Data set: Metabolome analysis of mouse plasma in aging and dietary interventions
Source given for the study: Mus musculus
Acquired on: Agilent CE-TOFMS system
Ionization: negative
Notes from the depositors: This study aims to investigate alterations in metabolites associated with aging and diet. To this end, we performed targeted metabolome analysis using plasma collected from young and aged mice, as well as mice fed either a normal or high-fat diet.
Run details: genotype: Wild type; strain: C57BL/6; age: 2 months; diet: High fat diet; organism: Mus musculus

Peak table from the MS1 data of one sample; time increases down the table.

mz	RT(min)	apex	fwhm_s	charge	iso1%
60.863	10.64	2.7e3	6	-	-
120.173	10.66	7.5e3	7	-	-
58.967	10.66	4.4e3	5	-	-
121.425	10.67	1.9e3	5	-	-
118.097	10.68	2.0e3	5	-	-
118.343	10.68	2.0e3	5	-	-
60.220	10.69	6.3e3	5	-	-
123.993	10.69	2.1e3	30	-	-
682.022	10.69	1.8e3	25	-	-
60.166	10.70	6.9e3	13	-	-
118.010	10.70	1.8e3	3	-	-
118.933	10.71	1.7e3	11	-	-
121.894	10.73	1.4e3	5	-	-
60.121	10.74	8.9e3	16	-	-
92.403	10.74	2.6e3	11	-	-
61.532	10.74	1.7e3	5	-	-
60.845	10.76	2.8e3	11	-	-
60.202	10.77	6.5e3	8	-	-
60.374	10.77	4.8e3	5	-	-
61.491	10.77	1.8e3	9	-	-
118.927	10.77	1.8e3	7	-	-
120.332	10.78	4.9e3	11	-	-
61.628	10.78	1.7e3	6	-	-
61.783	10.78	1.5e3	7	-	-
119.898	10.79	7.7e3	5	-	-
120.805	10.79	2.9e3	9	-	-
60.184	10.80	6.7e3	17	-	-
194.983	10.80	2.1e3	12	-	-
118.363	10.80	2.0e3	5	-	-
144.996	10.80	1.9e3	73	-	-
120.779	10.81	2.8e3	8	-	-
121.599	10.82	1.7e3	5	-	-
118.426	10.83	1.9e3	4	-	-
118.774	10.83	1.5e3	4	-	-
59.869	10.84	8.7e3	5	-	-
92.133	10.87	1.0e4	40	-	-
92.543	10.87	1.9e3	7	-	-
59.787	10.88	1.1e4	4	-	-
58.967	10.88	4.4e3	5	-	-
120.173	10.89	7.4e3	13	-	-
